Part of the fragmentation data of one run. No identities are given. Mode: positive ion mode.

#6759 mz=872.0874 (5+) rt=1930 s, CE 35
(576.768;12);
(801.953;13);
(965.847;5);
(1068.416;10);
(1069.070;100);
(1106.658;8)

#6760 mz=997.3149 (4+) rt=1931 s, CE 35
(737.248;18);
(823.694;9);
(880.343;14);
(902.739;40);
(930.078;27);
(932.384;9);
(1064.274;100);
(1083.824;45);
(1113.597;36);
(1114.257;41);
(1121.597;22);
(1170.082;18);
(1170.780;18);
(1198.917;80);
(1199.858;15);
(1280.464;13);
(1353.161;22);
(1353.982;23)

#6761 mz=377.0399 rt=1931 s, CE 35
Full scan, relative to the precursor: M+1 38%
(307.997;32);
(308.998;100)

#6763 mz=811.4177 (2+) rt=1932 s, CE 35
(666.071;22);
(680.075;80);
(681.034;16);
(722.613;21);
(727.774;9);
(736.358;100);
(737.093;94);
(788.097;26);
(793.126;10);
(794.059;7);
(801.754;11);
(994.395;6);
(1065.483;12);
(1066.481;6);
(1164.552;26);
(1165.569;17);
(1221.651;11);
(1222.645;7)

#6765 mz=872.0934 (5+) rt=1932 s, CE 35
(576.917;12);
(801.894;15);
(830.359;5);
(1068.360;6);
(1068.999;100);
(1070.319;5);
(1106.511;5)

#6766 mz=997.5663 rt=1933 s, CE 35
(544.333;13);
(640.666;8);
(719.348;11);
(737.293;48);
(738.426;8);
(795.553;26);
(823.942;33);
(825.120;12);
(853.343;14);
(875.679;13);
(880.650;38);
(902.817;100);
(910.567;9);
(921.045;7);
(929.749;39);
(930.381;23);
(932.179;13);
(935.936;8)

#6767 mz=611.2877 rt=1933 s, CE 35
(195.088;15);
(196.179;6);
(236.137;7);
(365.260;5);
(366.234;12);
(368.255;7);
(369.326;10);
(397.233;44);
(398.226;100);
(399.206;15);
(436.223;7);
(437.207;14);
(448.224;43);
(449.242;98);
(450.237;22);
(578.193;33);
(579.256;9);
(593.272;7)

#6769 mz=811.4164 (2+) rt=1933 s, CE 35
(666.098;13);
(680.093;48);
(680.997;8);
(722.683;15);
(736.619;100);
(737.543;14);
(788.180;16);
(789.115;4);
(793.167;5);
(794.105;4);
(801.717;5);
(1065.503;6);
(1066.550;4);
(1164.499;17);
(1165.532;10);
(1221.606;5);
(1222.547;5)

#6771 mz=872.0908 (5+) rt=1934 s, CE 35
(576.905;13);
(801.878;14);
(830.149;4);
(965.857;4);
(1068.349;9);
(1068.993;100);
(1106.626;7);
(1152.477;4)

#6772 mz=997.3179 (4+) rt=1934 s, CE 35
(737.178;29);
(823.994;18);
(880.272;13);
(902.798;62);
(930.002;28);
(932.153;10);
(1034.346;11);
(1064.092;59);
(1064.698;58);
(1083.872;37);
(1113.838;100);
(1170.346;36);
(1198.569;47);
(1199.272;76);
(1248.442;10);
(1280.417;16);
(1353.499;39);
(1354.269;10)

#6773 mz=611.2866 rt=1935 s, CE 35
(195.065;14);
(196.111;6);
(236.139;7);
(365.229;5);
(366.224;11);
(368.259;5);
(369.239;10);
(397.329;48);
(398.289;94);
(399.284;18);
(436.213;7);
(437.169;14);
(448.253;43);
(449.225;100);
(450.286;21);
(578.263;33);
(579.285;10);
(592.405;4)

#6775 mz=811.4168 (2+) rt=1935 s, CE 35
(665.812;7);
(666.518;7);
(680.081;49);
(680.970;11);
(722.405;8);
(723.240;5);
(736.615;100);
(737.524;27);
(788.161;13);
(789.010;5);
(793.263;7);
(794.151;4);
(801.687;8);
(1065.514;8);
(1164.481;13);
(1165.494;12);
(1221.571;6);
(1222.624;5)

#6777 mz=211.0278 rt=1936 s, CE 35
(71.079;7);
(114.132;4);
(122.928;4);
(133.016;4);
(145.084;4);
(150.883;9);
(153.083;5);
(167.057;5);
(169.094;12);
(179.202;9);
(182.117;14);
(183.151;15);
(190.110;15);
(191.077;12);
(193.228;22);
(195.007;100);
(197.252;6);
(198.932;4)

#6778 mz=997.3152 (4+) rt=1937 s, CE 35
(737.228;23);
(795.505;10);
(880.389;20);
(902.792;38);
(929.866;16);
(930.550;14);
(1064.113;57);
(1064.771;39);
(1083.761;39);
(1113.826;79);
(1121.518;13);
(1170.042;9);
(1170.682;19);
(1198.879;100);
(1199.704;9);
(1280.448;15);
(1353.522;40);
(1354.301;9)

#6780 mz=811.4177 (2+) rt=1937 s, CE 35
(665.942;8);
(666.595;5);
(680.094;45);
(681.076;7);
(722.372;7);
(723.098;8);
(736.590;100);
(737.483;15);
(788.086;19);
(793.230;8);
(801.750;5);
(994.379;4);
(1065.508;7);
(1164.571;16);
(1165.541;9);
(1166.517;5);
(1221.573;6);
(1222.590;4)

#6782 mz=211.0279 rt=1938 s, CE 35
(125.071;5);
(127.073;6);
(133.131;9);
(137.010;8);
(147.092;10);
(151.072;8);
(155.085;8);
(165.075;7);
(170.159;5);
(181.986;10);
(183.133;11);
(192.134;6);
(193.216;39);
(195.039;100);
(197.027;11)

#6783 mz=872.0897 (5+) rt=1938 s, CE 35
(576.759;11);
(801.807;15);
(965.714;6);
(1068.892;100);
(1106.526;7)

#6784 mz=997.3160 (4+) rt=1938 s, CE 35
(737.248;16);
(795.390;13);
(880.496;25);
(902.758;50);
(930.064;36);
(935.926;11);
(1064.297;100);
(1083.883;47);
(1113.544;44);
(1114.256;48);
(1121.496;14);
(1170.333;28);
(1198.523;37);
(1199.193;62);
(1248.450;10);
(1262.385;8);
(1280.470;22);
(1353.558;41)

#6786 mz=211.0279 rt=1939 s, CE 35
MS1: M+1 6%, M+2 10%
(105.083;5);
(111.032;8);
(130.950;10);
(137.068;12);
(140.984;7);
(146.133;6);
(152.916;5);
(165.055;18);
(167.189;6);
(169.203;21);
(170.057;11);
(175.211;5);
(183.149;18);
(192.981;23);
(194.971;100);
(195.992;12);
(196.964;10);
(208.253;4)

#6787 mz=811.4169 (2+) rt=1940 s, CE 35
(666.104;14);
(680.078;46);
(681.089;8);
(722.675;12);
(727.957;5);
(736.668;100);
(737.530;19);
(788.165;19);
(789.107;6);
(793.186;8);
(794.130;6);
(801.706;7);
(1065.486;8);
(1164.527;17);
(1165.589;11);
(1221.525;6);
(1222.525;5)

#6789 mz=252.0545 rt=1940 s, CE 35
(117.023;6);
(117.937;7);
(151.135;6);
(174.171;6);
(176.062;5);
(182.084;5);
(194.162;7);
(206.262;22);
(207.173;84);
(208.103;21);
(211.070;100);
(224.087;10);
(229.046;19);
(233.263;24);
(234.176;50);
(235.273;12);
(237.029;9);
(238.154;5)

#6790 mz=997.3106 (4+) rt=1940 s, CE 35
(737.236;16);
(795.495;15);
(823.871;11);
(880.233;9);
(880.840;8);
(902.807;45);
(930.018;23);
(931.889;8);
(1064.333;100);
(1083.853;34);
(1113.577;42);
(1114.233;37);
(1121.546;14);
(1170.272;29);
(1198.604;48);
(1199.240;49);
(1280.445;18);
(1353.482;34)

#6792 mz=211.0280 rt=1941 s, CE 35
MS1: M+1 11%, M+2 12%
(99.101;6);
(105.087;5);
(113.120;16);
(127.090;11);
(134.978;6);
(137.181;10);
(145.086;10);
(147.180;14);
(151.080;6);
(154.951;13);
(169.916;7);
(180.869;9);
(182.095;14);
(183.129;13);
(193.052;29);
(195.092;100);
(196.941;12);
(199.119;11)

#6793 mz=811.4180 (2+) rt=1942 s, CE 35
(666.059;12);
(680.073;48);
(681.019;9);
(722.632;11);
(728.080;6);
(736.619;100);
(737.551;16);
(788.161;17);
(793.274;5);
(801.699;6);
(1065.492;6);
(1164.532;16);
(1165.574;9);
(1221.597;5);
(1222.592;4)

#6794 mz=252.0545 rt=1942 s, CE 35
(131.155;6);
(167.037;5);
(176.124;6);
(182.081;14);
(193.182;8);
(196.227;9);
(205.976;10);
(207.131;100);
(207.948;6);
(210.984;93);
(214.859;5);
(224.083;25);
(229.185;8);
(234.269;27);
(235.952;17);
(237.245;10);
(242.993;31);
(243.828;53)

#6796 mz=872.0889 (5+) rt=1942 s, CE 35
(520.370;4);
(576.960;11);
(801.897;15);
(830.142;5);
(1068.893;100);
(1106.510;5)

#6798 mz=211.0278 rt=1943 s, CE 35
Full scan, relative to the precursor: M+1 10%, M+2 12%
(81.084;8);
(127.003;4);
(135.067;5);
(136.944;8);
(145.996;6);
(155.064;5);
(165.145;6);
(166.867;5);
(169.119;13);
(175.103;8);
(181.057;7);
(182.232;17);
(183.178;13);
(190.086;5);
(190.832;5);
(193.131;29);
(195.095;100);
(197.128;10)

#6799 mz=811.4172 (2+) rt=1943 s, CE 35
(665.815;9);
(666.465;13);
(680.053;76);
(681.045;14);
(722.620;17);
(736.383;100);
(737.057;98);
(788.048;31);
(793.190;11);
(793.993;9);
(801.659;11);
(994.500;7);
(1065.477;13);
(1164.527;25);
(1165.510;14);
(1166.652;7);
(1221.649;10);
(1222.650;10)

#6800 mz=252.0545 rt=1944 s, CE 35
(116.945;7);
(130.000;7);
(151.030;7);
(182.141;4);
(189.013;8);
(205.978;16);
(207.158;71);
(210.983;100);
(223.083;4);
(224.033;14);
(228.965;12);
(234.178;15);
(236.175;15);
(237.094;10);
(238.253;5);
(240.994;6);
(244.121;24)

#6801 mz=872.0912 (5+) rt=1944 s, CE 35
(520.425;5);
(576.900;14);
(801.907;11);
(965.871;4);
(1068.954;100)

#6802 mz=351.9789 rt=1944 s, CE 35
(147.162;22);
(164.896;12);
(183.228;21);
(263.291;15);
(277.241;15);
(279.885;24);
(281.001;40);
(295.016;11);
(295.937;21);
(307.919;15);
(311.296;24);
(315.274;13);
(323.106;14);
(324.102;27);
(333.289;98);
(334.321;43);
(336.258;100);
(337.109;90)

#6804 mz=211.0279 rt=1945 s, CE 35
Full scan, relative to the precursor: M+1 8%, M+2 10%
(79.106;6);
(80.909;5);
(136.863;6);
(147.074;11);
(151.111;5);
(154.198;8);
(169.181;7);
(170.094;5);
(175.200;13);
(182.220;11);
(183.040;15);
(190.140;6);
(190.991;5);
(193.193;24);
(194.054;11);
(195.072;100);
(196.941;13);
(198.991;7)

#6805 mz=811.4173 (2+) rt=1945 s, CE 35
(666.114;10);
(679.833;24);
(680.511;27);
(722.602;11);
(736.609;100);
(737.558;15);
(788.150;17);
(788.941;5);
(793.188;7);
(801.767;6);
(1065.495;6);
(1164.559;13);
(1165.600;9);
(1221.513;6);
(1222.603;5)

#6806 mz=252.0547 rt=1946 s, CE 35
(133.165;7);
(175.830;7);
(178.195;6);
(182.073;12);
(195.112;6);
(196.147;6);
(206.150;22);
(207.086;67);
(208.041;7);
(211.102;100);
(223.913;15);
(228.925;13);
(230.990;6);
(234.098;20);
(235.096;7);
(236.040;13);
(237.141;7);
(238.137;5)

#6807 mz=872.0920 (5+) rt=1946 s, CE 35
(576.941;13);
(801.865;11);
(965.941;5);
(1068.964;100);
(1106.745;6)

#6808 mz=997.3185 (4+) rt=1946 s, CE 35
(737.272;28);
(823.843;11);
(880.357;19);
(902.844;44);
(930.071;23);
(1064.365;98);
(1065.305;15);
(1083.412;10);
(1084.083;31);
(1113.578;37);
(1114.376;49);
(1121.643;11);
(1170.111;17);
(1170.781;28);
(1199.083;100);
(1280.394;18);
(1353.040;14);
(1353.751;35)

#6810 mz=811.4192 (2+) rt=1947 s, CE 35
(666.010;11);
(680.126;53);
(681.168;10);
(722.343;8);
(723.070;10);
(736.569;100);
(737.587;21);
(788.093;16);
(789.048;6);
(793.159;7);
(794.073;5);
(1065.565;7);
(1066.562;5);
(1164.560;19);
(1165.566;11);
(1166.486;5);
(1221.601;7);
(1222.643;5)

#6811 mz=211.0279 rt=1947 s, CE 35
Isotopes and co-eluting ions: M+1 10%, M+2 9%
(133.002;7);
(134.901;7);
(136.975;7);
(139.063;5);
(144.127;8);
(174.814;9);
(182.076;8);
(183.195;11);
(190.022;10);
(193.052;18);
(194.999;100);
(198.849;5)

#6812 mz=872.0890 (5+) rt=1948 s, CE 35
(520.311;5);
(576.924;12);
(801.886;15);
(1068.910;100);
(1106.641;5)

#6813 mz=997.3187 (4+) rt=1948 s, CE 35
(737.151;17);
(795.385;12);
(823.787;9);
(880.445;22);
(902.674;33);
(929.808;18);
(932.067;7);
(935.694;7);
(1034.377;8);
(1064.037;75);
(1064.656;30);
(1083.733;30);
(1113.758;73);
(1121.440;17);
(1170.245;26);
(1198.791;100);
(1280.463;19);
(1353.419;43)

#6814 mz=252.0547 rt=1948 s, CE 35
(86.091;20);
(130.164;7);
(150.973;10);
(189.070;6);
(207.193;78);
(208.211;8);
(209.170;12);
(211.021;100);
(220.205;9);
(224.148;12);
(225.072;11);
(228.917;16);
(233.096;5);
(234.163;36);
(236.081;8);
(237.279;6);
(238.242;6);
(244.043;36)

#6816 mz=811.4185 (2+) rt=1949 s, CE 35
(666.065;10);
(680.119;43);
(681.161;7);
(722.614;10);
(727.821;6);
(736.623;100);
(737.545;16);
(788.104;18);
(789.096;5);
(793.660;8);
(801.686;6);
(994.483;4);
(1065.586;6);
(1164.557;16);
(1165.556;10);
(1221.597;6);
(1222.581;5)

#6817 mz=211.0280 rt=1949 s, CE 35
(105.112;10);
(110.990;4);
(137.102;6);
(139.026;6);
(140.969;4);
(144.058;7);
(165.182;10);
(169.213;19);
(179.130;5);
(183.042;7);
(193.065;30);
(195.082;100);
(197.117;21);
(202.172;5)

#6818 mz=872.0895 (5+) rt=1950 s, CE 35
(520.356;5);
(576.985;10);
(801.929;13);
(965.921;4);
(1068.947;100);
(1070.466;4);
(1106.536;5)

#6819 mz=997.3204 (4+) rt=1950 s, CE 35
(737.219;22);
(880.200;10);
(880.952;11);
(902.879;69);
(930.002;37);
(1064.264;100);
(1065.154;28);
(1084.050;43);
(1113.625;48);
(1114.437;48);
(1121.587;12);
(1170.352;33);
(1198.555;46);
(1199.156;47);
(1199.852;16);
(1280.411;13);
(1353.132;19);
(1353.942;39)

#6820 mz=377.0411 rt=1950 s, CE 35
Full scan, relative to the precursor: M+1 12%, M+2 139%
(307.921;31);
(308.953;100)

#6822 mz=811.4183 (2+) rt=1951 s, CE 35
(665.743;12);
(666.581;16);
(680.082;78);
(681.023;16);
(722.634;20);
(728.051;7);
(736.277;100);
(737.051;100);
(787.870;13);
(788.641;25);
(793.231;10);
(801.988;9);
(994.449;7);
(1065.539;14);
(1164.555;32);
(1165.561;16);
(1221.583;12);
(1222.629;7)

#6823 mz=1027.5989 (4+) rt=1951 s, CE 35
(691.457;53);
(782.201;67);
(789.438;51);
(821.500;78);
(920.591;92);
(984.370;44);
(998.038;68);
(1057.340;86);
(1103.986;52);
(1163.655;76);
(1203.435;86);
(1206.560;55);
(1232.635;44);
(1237.876;55);
(1256.105;98);
(1356.567;69);
(1403.853;61);
(1544.195;100)

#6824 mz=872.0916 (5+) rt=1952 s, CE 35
(520.401;5);
(576.740;10);
(801.748;9);
(1068.845;100);
(1106.438;7);
(1152.589;4)

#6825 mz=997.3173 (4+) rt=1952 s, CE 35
(737.234;22);
(795.136;13);
(823.979;10);
(880.268;10);
(902.716;48);
(930.067;22);
(1064.267;100);
(1065.168;12);
(1083.915;28);
(1113.553;49);
(1114.263;34);
(1121.292;12);
(1170.454;25);
(1198.627;46);
(1199.297;40);
(1280.394;10);
(1353.199;9);
(1353.804;26)

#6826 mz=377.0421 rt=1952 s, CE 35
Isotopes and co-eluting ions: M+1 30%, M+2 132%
(307.999;31);
(309.075;100)

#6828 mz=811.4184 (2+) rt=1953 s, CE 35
(666.068;11);
(679.795;22);
(680.517;29);
(722.362;4);
(723.085;9);
(727.779;4);
(736.561;100);
(737.521;20);
(788.129;18);
(793.587;10);
(801.787;5);
(1065.483;7);
(1164.571;14);
(1165.542;11);
(1221.479;6)

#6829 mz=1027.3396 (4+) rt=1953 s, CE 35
(724.439;31);
(775.846;47);
(841.521;32);
(864.805;61);
(950.511;47);
(951.756;39);
(989.560;52);
(998.075;67);
(1009.596;30);
(1104.945;100);
(1182.119;68);
(1206.994;72);
(1208.693;32);
(1247.080;46);
(1256.027;41);
(1313.724;40);
(1332.426;32);
(1357.375;33)

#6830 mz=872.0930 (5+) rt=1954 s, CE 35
(576.935;11);
(801.876;14);
(965.727;4);
(1068.936;100);
(1106.745;5)

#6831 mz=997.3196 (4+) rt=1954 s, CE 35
(737.243;22);
(823.869;10);
(880.523;20);
(902.758;62);
(930.025;30);
(932.203;11);
(1064.071;62);
(1064.770;36);
(1083.936;40);
(1113.778;70);
(1114.623;12);
(1121.534;20);
(1170.317;34);
(1198.936;100);
(1248.360;10);
(1280.582;10);
(1353.211;30);
(1353.913;28)

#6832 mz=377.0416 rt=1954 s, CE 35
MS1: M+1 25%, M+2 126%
(308.023;38);
(308.948;100)

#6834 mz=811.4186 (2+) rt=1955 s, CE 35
(666.066;13);
(679.809;26);
(680.542;29);
(722.387;7);
(723.052;9);
(727.700;5);
(736.627;100);
(737.534;15);
(788.133;19);
(789.046;4);
(793.634;9);
(1065.459;7);
(1164.616;18);
(1165.628;11);
(1221.574;6)

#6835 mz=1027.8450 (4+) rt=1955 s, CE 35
(575.270;32);
(668.680;40);
(892.318;100);
(900.401;41);
(911.386;31);
(919.900;37);
(950.862;93);
(998.263;44);
(999.159;44);
(1006.344;42);
(1007.394;69);
(1094.924;37);
(1134.451;34);
(1155.400;28);
(1190.754;31);
(1209.335;48);
(1248.291;41);
(1256.411;76)

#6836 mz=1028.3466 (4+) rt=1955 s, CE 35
(848.268;29);
(891.803;71);
(950.937;76);
(951.809;27);
(998.309;48);
(1007.479;42);
(1057.100;30);
(1104.279;51);
(1105.040;40);
(1134.829;30);
(1135.644;43);
(1155.016;54);
(1163.345;96);
(1164.149;92);
(1207.038;36);
(1207.774;27);
(1256.485;100);
(1257.287;85)

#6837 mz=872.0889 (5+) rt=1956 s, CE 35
(576.932;12);
(801.976;13);
(830.208;6);
(965.866;4);
(1069.000;100);
(1106.658;4)

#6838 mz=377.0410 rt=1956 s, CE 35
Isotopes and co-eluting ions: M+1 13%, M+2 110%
(308.122;41);
(309.040;100)

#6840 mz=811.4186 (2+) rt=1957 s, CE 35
(666.092;12);
(679.790;26);
(680.581;34);
(722.670;13);
(736.606;100);
(737.525;18);
(788.117;16);
(789.010;6);
(793.196;7);
(1065.524;6);
(1164.529;16);
(1165.541;9);
(1221.547;6)

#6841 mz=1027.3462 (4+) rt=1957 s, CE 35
(658.104;27);
(702.506;42);
(733.515;23);
(762.585;24);
(789.359;32);
(875.000;28);
(883.240;40);
(923.380;23);
(951.304;38);
(1048.421;28);
(1090.538;27);
(1104.546;25);
(1134.906;24);
(1140.915;57);
(1163.727;32);
(1256.622;100);
(1257.619;31);
(1357.773;30)

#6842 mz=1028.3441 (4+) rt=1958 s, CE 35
(789.569;21);
(864.995;29);
(891.745;39);
(892.514;31);
(900.047;25);
(950.957;85);
(998.618;51);
(1007.460;28);
(1056.998;20);
(1104.752;53);
(1134.977;41);
(1135.722;38);
(1155.248;71);
(1163.493;100);
(1164.308;24);
(1207.117;43);
(1256.693;45);
(1257.465;56)

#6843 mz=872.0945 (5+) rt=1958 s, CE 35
(576.963;11);
(801.878;15);
(830.162;4);
(965.831;5);
(1039.514;4);
(1068.424;8);
(1069.111;100);
(1106.567;7)

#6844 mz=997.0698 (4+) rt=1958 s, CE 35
(737.281;20);
(795.443;15);
(824.004;12);
(880.542;25);
(902.615;42);
(929.805;18);
(930.622;15);
(1064.310;100);
(1083.851;29);
(1113.862;75);
(1121.554;13);
(1170.041;17);
(1170.723;17);
(1198.675;59);
(1199.380;39);
(1280.441;24);
(1353.153;11);
(1353.876;38)

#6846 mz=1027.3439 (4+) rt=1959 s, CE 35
(565.613;32);
(839.653;36);
(950.673;88);
(966.997;33);
(998.186;41);
(1001.424;34);
(1006.879;52);
(1007.860;88);
(1009.309;45);
(1056.948;41);
(1104.337;33);
(1105.051;51);
(1163.587;72);
(1190.430;29);
(1207.417;92);
(1256.811;100);
(1257.584;26);
(1356.578;24)

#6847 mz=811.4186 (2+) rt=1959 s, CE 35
(665.790;8);
(666.501;8);
(680.089;43);
(681.063;11);
(722.640;11);
(727.765;4);
(736.573;100);
(737.513;22);
(788.109;16);
(793.333;5);
(801.684;7);
(994.476;4);
(1065.479;8);
(1066.489;5);
(1164.513;18);
(1165.514;9);
(1221.583;8);
(1222.647;5)

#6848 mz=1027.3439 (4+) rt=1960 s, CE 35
(512.475;51);
(519.786;80);
(543.623;69);
(672.675;36);
(743.830;26);
(795.257;30);
(806.973;100);
(814.786;50);
(847.608;38);
(864.514;57);
(1005.713;84);
(1009.843;68);
(1173.026;100);
(1357.088;63);
(1501.015;83)

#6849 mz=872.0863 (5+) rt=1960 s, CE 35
(576.981;12);
(801.994;18);
(966.004;6);
(1069.054;100)

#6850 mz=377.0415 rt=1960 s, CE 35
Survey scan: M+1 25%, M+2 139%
(307.978;34);
(308.980;100)

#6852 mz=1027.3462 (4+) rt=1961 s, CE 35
(466.183;23);
(732.946;35);
(767.000;31);
(839.751;42);
(891.263;25);
(911.100;26);
(950.870;64);
(994.790;24);
(998.396;99);
(1007.258;51);
(1104.928;100);
(1146.560;32);
(1163.667;79);
(1234.893;31);
(1238.332;22);
(1247.866;40);
(1256.962;42);
(1313.400;31)

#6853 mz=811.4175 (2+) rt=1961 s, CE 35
(665.955;12);
(679.861;34);
(680.541;31);
(722.627;14);
(736.580;100);
(737.492;17);
(788.107;18);
(789.084;5);
(793.252;8);
(794.021;5);
(801.811;7);
(994.508;6);
(1065.496;8);
(1066.504;5);
(1164.478;17);
(1165.533;10);
(1221.544;7);
(1222.594;5)

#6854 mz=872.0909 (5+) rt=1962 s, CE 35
(576.700;8);
(577.386;4);
(802.023;15);
(965.928;5);
(1068.986;100);
(1106.550;5)

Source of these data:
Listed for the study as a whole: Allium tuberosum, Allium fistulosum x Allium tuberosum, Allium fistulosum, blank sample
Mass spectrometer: LTQ-FT (Thermo Fisher Scientific)
Run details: organism: Allium tuberosum; tissue: leaf; cultivar: Kinumidori
Title: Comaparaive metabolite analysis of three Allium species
